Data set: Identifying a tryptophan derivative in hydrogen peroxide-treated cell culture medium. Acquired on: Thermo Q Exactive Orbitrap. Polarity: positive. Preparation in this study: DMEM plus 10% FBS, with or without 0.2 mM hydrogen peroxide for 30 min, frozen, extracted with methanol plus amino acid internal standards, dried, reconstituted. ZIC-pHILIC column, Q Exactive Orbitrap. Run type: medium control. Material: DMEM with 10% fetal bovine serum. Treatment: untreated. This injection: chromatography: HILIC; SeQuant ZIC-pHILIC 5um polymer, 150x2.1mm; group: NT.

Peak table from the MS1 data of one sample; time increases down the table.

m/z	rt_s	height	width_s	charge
262.227	366	2.3e5	29	-
99.056	366	2.3e5	19	-
306.121	366	1.9e5	30	-
246.114	366	1.2e5	28	-
230.247	366	1.0e5	31	-
81.045	366	1.0e5	17	-
261.157	366	9.1e4	37	-
288.097	366	7.1e4	29	-
135.088	366	4.3e4	41	-
86.061	368	1.8e5	56	-
353.115	368	5.2e4	31	-
400.886	368	4.8e4	54	-
327.105	368	4.4e4	25	-
291.234	369	2.3e5	25	1
261.134	369	1.4e5	29	-
112.051	369	7.4e4	29	-
178.053	369	7.3e4	31	-
276.126	369	7.0e4	39	-
194.153	369	5.2e4	45	-
232.107	369	4.9e4	29	-
134.118	369	4.8e4	18	-
287.113	369	3.9e4	30	-
202.107	370	4.8e5	28	1
209.103	370	2.8e5	28	1
225.069	370	2.0e5	18	1
184.096	370	1.9e5	27	-
324.090	370	1.6e5	26	-
305.026	370	1.5e5	16	-
461.209	370	6.2e4	13	-
164.981	370	4.2e4	83	-
323.094	370	4.1e4	24	-
120.102	370	4.1e4	19	-
221.092	370	4.0e4	22	-
213.094	370	3.4e4	22	-
198.087	371	1.0e5	26	-
258.108	371	4.3e4	20	-
292.074	371	4.1e4	85	-
396.915	371	4.0e4	48	-
383.100	371	3.5e4	23	-
212.055	373	4.9e4	19	-
258.073	374	1.7e5	21	-
182.056	374	5.0e4	22	-
112.062	374	4.1e4	17	-
310.127	374	3.4e4	27	-
160.097	375	1.6e5	31	-
158.117	375	1.3e5	20	-
215.138	375	1.1e5	25	-
90.055	375	1.0e5	31	-
346.073	375	5.0e4	16	-
238.090	378	6.9e4	23	-
190.143	378	5.6e4	21	-
220.060	378	5.5e4	8	-
137.088	378	5.3e4	17	-
138.085	378	3.8e4	15	-
133.063	383	1.3e5	22	-
182.102	383	1.2e5	26	-
137.046	383	3.9e4	27	-
128.954	385	3.5e5	29	-
114.092	385	3.1e5	11	-
219.076	385	1.4e5	23	-
338.165	385	1.2e5	31	-
165.076	385	6.7e4	25	-
91.053	385	6.1e4	23	-
238.074	385	3.4e4	29	-
350.120	386	4.8e5	26	1
146.081	386	1.1e5	19	-
360.147	386	6.6e4	26	-
192.086	386	5.8e4	23	-
370.153	388	5.7e4	33	-
166.072	389	2.4e5	13	-
250.128	389	7.6e4	21	-
167.069	389	6.7e4	14	-
100.113	390	1.1e5	49	-
105.074	390	3.8e4	38	-
141.051	390	3.4e4	34	-
164.067	392	1.3e5	101	-
100.040	393	1.4e5	15	-
163.073	393	9.6e4	25	-
146.117	395	2.0e5	29	-
255.144	395	5.8e4	35	-
366.094	395	3.6e4	24	-
158.081	396	7.5e4	25	-
221.116	396	6.8e4	56	-
176.091	396	6.4e4	20	-
185.110	397	3.0e5	21	1
166.045	397	2.1e5	10	-
124.087	397	1.9e5	13	-
122.071	397	1.8e5	6	-
137.082	397	1.6e5	6	-
134.027	397	1.4e5	7	-
140.082	397	1.3e5	4	-
145.133	397	1.2e5	7	-
136.087	397	9.6e4	6	-
117.066	397	6.2e4	7	-
88.022	397	5.8e4	6	-
163.098	397	5.7e4	13	-
241.203	397	5.7e4	32	-
270.104	397	5.6e4	4	-
128.082	397	5.4e4	10	-
152.082	397	5.4e4	27	-
149.082	397	4.9e4	9	-
170.092	397	4.1e4	6	-
156.077	397	3.9e4	9	-
298.114	397	3.6e4	6	-
124.051	397	3.4e4	6	-
250.042	397	3.4e4	10	-
241.154	399	1.2e5	24	-
236.072	399	4.5e4	89	-
187.144	399	4.1e4	19	-
250.050	400	1.6e5	71	-
113.035	400	8.4e4	18	-
246.073	400	5.6e4	17	-
212.150	402	1.9e5	17	-
204.122	402	9.4e4	27	-
235.080	402	7.9e4	38	-
258.169	402	5.5e4	17	-
268.055	402	5.2e4	14	-
421.137	402	4.4e4	10	-
184.073	402	4.3e4	12	-
479.142	402	3.6e4	13	-
236.148	402	3.5e4	38	-
276.143	403	2.2e5	30	1
114.032	403	1.2e5	17	-
193.094	403	1.2e5	38	-
210.133	403	1.0e5	19	-
323.153	403	7.4e4	23	-
300.120	403	5.6e4	14	-
761.585	403	5.4e4	19	-
378.176	403	5.0e4	20	-
164.981	403	4.8e4	10	-
454.118	403	3.8e4	13	-
229.154	403	3.5e4	18	-
162.076	405	2.3e5	26	-
295.151	405	1.5e5	24	-
172.116	405	1.1e5	31	-
317.133	405	6.8e4	27	-
201.123	405	6.3e4	23	-
387.200	405	5.5e4	22	-
286.085	405	4.7e4	28	-
904.779	405	4.6e4	10	-
313.175	405	4.0e4	24	-
188.031	406	2.0e5	27	-
208.063	406	1.2e5	22	-
166.344	406	9.5e4	12	-
165.827	406	8.0e4	16	-
144.065	406	7.4e4	27	-
455.115	406	5.1e4	16	-
211.053	406	4.9e4	22	-
226.192	406	4.0e4	8	-
122.096	406	3.9e4	31	-
449.008	406	3.7e4	10	-
548.294	406	3.4e4	17	-
267.058	406	3.4e4	13	-
91.055	407	4.3e5	17	-
176.156	407	3.6e5	13	-
377.173	407	2.8e5	20	-
148.039	407	2.5e5	24	-
201.052	407	2.3e5	27	-
301.171	407	2.0e5	22	-
366.130	407	1.3e5	17	-
198.095	407	1.2e5	17	-
217.139	407	1.2e5	16	-
760.583	407	1.1e5	22	-
105.070	407	1.1e5	16	-
182.080	407	1.0e5	16	-
145.084	407	7.3e4	17	-
534.189	407	7.1e4	13	-
442.206	407	6.3e4	20	-
404.217	407	6.2e4	20	-
98.985	407	5.6e4	25	-
98.078	407	5.2e4	17	-
786.598	407	5.0e4	17	-
95.050	407	4.9e4	13	-
157.078	407	4.7e4	15	-
732.551	407	4.7e4	19	-
270.108	407	4.1e4	23	-
186.937	407	3.9e4	17	-
176.155	409	4.6e5	22	-
331.164	409	4.5e5	15	1
244.063	409	2.2e5	22	-
341.191	409	1.6e5	16	-
129.131	409	1.5e5	11	-
121.065	409	1.4e5	13	-
93.070	409	1.4e5	17	-
353.146	409	1.3e5	17	-
148.075	409	1.2e5	15	-
223.033	409	9.6e4	20	-
121.108	409	9.3e4	19	-
165.494	409	7.8e4	14	-
119.073	409	7.5e4	13	-
165.499	409	6.7e4	17	-
245.059	409	6.6e4	22	-
174.106	409	6.5e4	19	-
166.680	409	6.5e4	16	-
213.094	409	6.4e4	16	-
216.135	409	6.3e4	26	-
166.675	409	6.1e4	12	-
204.042	409	5.7e4	22	-
332.109	409	5.7e4	22	-
303.524	409	5.4e4	17	-
397.110	409	5.2e4	22	-
353.425	409	5.0e4	12	-
369.111	409	4.6e4	20	-
787.665	409	3.7e4	12	-
104.062	409	3.4e4	19	-
121.078	410	3.3e5	19	-
115.087	410	2.7e5	13	-
158.089	410	1.4e5	19	-
140.079	410	1.3e5	19	-
341.155	410	1.1e5	20	-
152.107	410	1.0e5	13	-
353.430	410	4.5e4	20	-
279.251	410	4.2e4	22	-
734.567	410	4.0e4	18	-
226.194	410	3.7e4	22	-
100.530	410	3.4e4	16	-
190.086	411	4.3e5	17	1
124.085	411	2.2e5	17	-
126.066	411	1.8e5	22	-
212.039	411	1.8e5	16	-
114.073	411	1.3e5	16	-
194.084	411	1.1e5	23	-
214.098	411	1.1e5	27	-
103.036	411	1.0e5	15	-
161.107	411	7.2e4	15	-
199.116	411	6.0e4	17	-
518.212	411	5.7e4	16	-
218.153	411	5.2e4	22	-
461.623	411	5.1e4	12	-
628.317	411	4.9e4	16	-
115.404	411	4.3e4	20	-
904.791	411	4.3e4	8	-
70.066	411	3.9e4	17	-
80.050	411	3.4e4	15	-
103.035	413	1.0e5	9	-
102.047	413	9.6e4	17	-
317.139	413	8.8e4	25	-
303.522	413	5.1e4	15	-
77.039	413	4.8e4	19	-
157.079	413	3.6e4	9	-
166.051	414	3.6e5	18	1
166.202	414	3.5e5	20	-
120.152	414	1.7e5	10	-
220.077	414	1.2e5	24	-
164.067	414	1.1e5	10	-
190.049	414	8.7e4	23	-
169.084	414	8.0e4	13	-
203.223	414	7.7e4	18	-
176.240	414	7.3e4	20	-
146.027	414	4.8e4	21	-
166.676	414	4.7e4	10	-
300.288	414	4.6e4	27	-
254.090	414	4.6e4	9	-
110.078	414	3.8e4	22	-
313.174	414	3.4e4	12	-
165.969	415	4.0e5	13	1
120.009	415	1.8e5	13	-
362.085	415	1.7e5	25	-
175.985	415	7.7e4	17	-
122.081	415	5.3e4	19	-
164.981	415	3.5e4	12	-
363.082	416	3.2e5	27	-
364.079	416	2.1e5	29	-
212.151	416	1.7e5	17	-
176.072	416	1.5e5	10	-
162.076	416	1.4e5	13	-
129.131	416	1.1e5	17	-
284.125	416	8.5e4	11	-
97.076	416	8.2e4	33	-
159.112	416	5.3e4	10	-
364.268	416	3.4e4	13	-
347.134	418	7.3e4	26	-
120.066	418	7.0e4	26	-
116.055	418	5.1e4	23	-
226.023	418	4.7e4	27	-
205.118	418	4.6e4	27	-
68.050	418	3.4e4	19	-
164.037	419	5.5e4	9	-
150.026	420	4.9e4	9	-
120.105	422	2.5e5	6	-
138.043	422	8.0e4	15	-
218.071	422	5.7e4	19	-
164.981	422	4.0e4	15	-
383.216	422	3.7e4	79	-
148.060	422	3.5e4	22	-
214.064	423	3.5e5	18	1
137.046	423	9.3e4	17	-
174.076	423	8.9e4	23	-
204.099	424	1.1e5	18	-
221.075	424	3.9e4	22	-
229.094	425	1.3e5	18	-
164.037	425	8.4e4	17	-
228.097	427	1.9e5	18	-
86.061	427	1.7e5	17	-
128.954	427	1.3e5	9	-
247.141	427	6.4e4	27	-
203.081	432	1.9e5	21	-
216.057	432	3.9e4	8	-
139.068	432	3.9e4	8	-
138.018	433	4.9e4	13	-
155.045	433	4.2e4	20	-
177.087	435	2.6e5	22	-
188.127	435	1.7e5	16	-
190.107	435	1.5e5	122	-
213.093	435	5.0e4	24	-
278.078	435	4.8e4	16	-
295.104	435	4.3e4	14	-
276.118	435	3.4e4	18	-
86.111	436	4.2e5	11	-
176.065	436	3.2e5	16	1
183.087	436	1.8e5	15	-
212.151	436	1.8e5	18	-
144.102	436	8.5e4	19	-
342.169	436	6.1e4	13	-
213.094	436	5.5e4	24	-
329.141	436	4.9e4	15	-
236.148	436	4.9e4	38	-
175.086	436	4.5e4	26	-
137.027	436	4.1e4	17	-
387.152	436	3.4e4	11	-
132.071	437	9.3e4	13	-
132.211	437	8.2e4	13	-
416.259	437	5.7e4	15	-
131.994	437	5.3e4	12	-
212.039	439	1.9e5	35	-
154.083	439	1.7e5	16	-
252.101	439	8.3e4	17	-
209.036	439	5.5e4	7	-
262.110	439	5.3e4	11	-
351.188	439	4.8e4	16	-
94.066	440	3.7e5	15	-
85.042	440	2.2e5	6	-
760.582	440	6.2e4	23	-
125.071	440	6.1e4	11	-
236.123	440	5.7e4	28	-
432.237	440	5.7e4	13	-
169.080	440	3.9e4	7	-
87.103	440	3.5e4	11	-
139.089	441	3.2e5	16	-
139.149	441	3.2e5	11	-
134.108	441	3.0e5	17	-
86.053	441	1.6e5	9	-
263.195	441	1.5e5	13	-
242.076	441	1.4e5	22	-
146.059	441	1.1e5	19	-
141.123	441	8.3e4	19	-
135.103	441	7.3e4	15	-
163.086	441	5.2e4	15	-
247.047	441	5.0e4	9	-
279.254	441	4.3e4	8	-
173.128	443	4.3e5	16	1
139.090	443	2.2e5	18	-
91.107	443	1.9e5	15	-
178.107	443	1.4e5	16	-
92.127	443	9.7e4	9	-
92.095	443	9.4e4	16	-
146.060	443	8.6e4	16	-
120.045	443	8.0e4	15	-
240.206	443	7.6e4	15	-
180.145	443	7.3e4	11	-
174.127	443	4.5e4	17	-
221.034	443	4.4e4	15	-
313.084	443	4.0e4	11	-
133.116	443	3.7e4	12	-
235.049	443	3.7e4	9	-
370.138	443	3.5e4	17	-
732.551	443	3.4e4	15	-
136.075	444	2.8e5	16	-
194.084	444	1.1e5	20	-
285.177	444	9.6e4	15	-
140.125	444	8.0e4	16	-
131.682	444	7.8e4	15	-
132.523	444	7.0e4	16	-
156.076	444	6.8e4	22	-
174.054	444	6.8e4	9	-
253.055	444	6.3e4	13	-
209.037	444	5.3e4	12	-
153.028	444	5.3e4	19	-
260.100	444	4.4e4	20	-
328.086	444	4.1e4	6	-
135.117	444	4.1e4	33	-
167.075	444	3.9e4	19	-
469.276	444	3.4e4	30	-
132.184	445	4.0e5	13	-
133.127	445	2.0e5	12	-
262.141	445	1.4e5	22	1
139.088	445	1.3e5	15	-
334.092	445	9.2e4	15	-
139.208	445	6.2e4	9	-
386.097	445	5.1e4	12	-
431.182	445	5.1e4	12	-
761.586	445	4.2e4	17	-
135.104	445	4.0e4	15	-
327.031	445	3.9e4	8	-
133.132	447	1.4e5	19	-
284.123	447	5.5e4	9	-
408.222	447	5.3e4	49	-
514.311	447	3.6e4	18	-
86.082	448	4.3e5	10	-
312.110	448	2.0e5	27	-
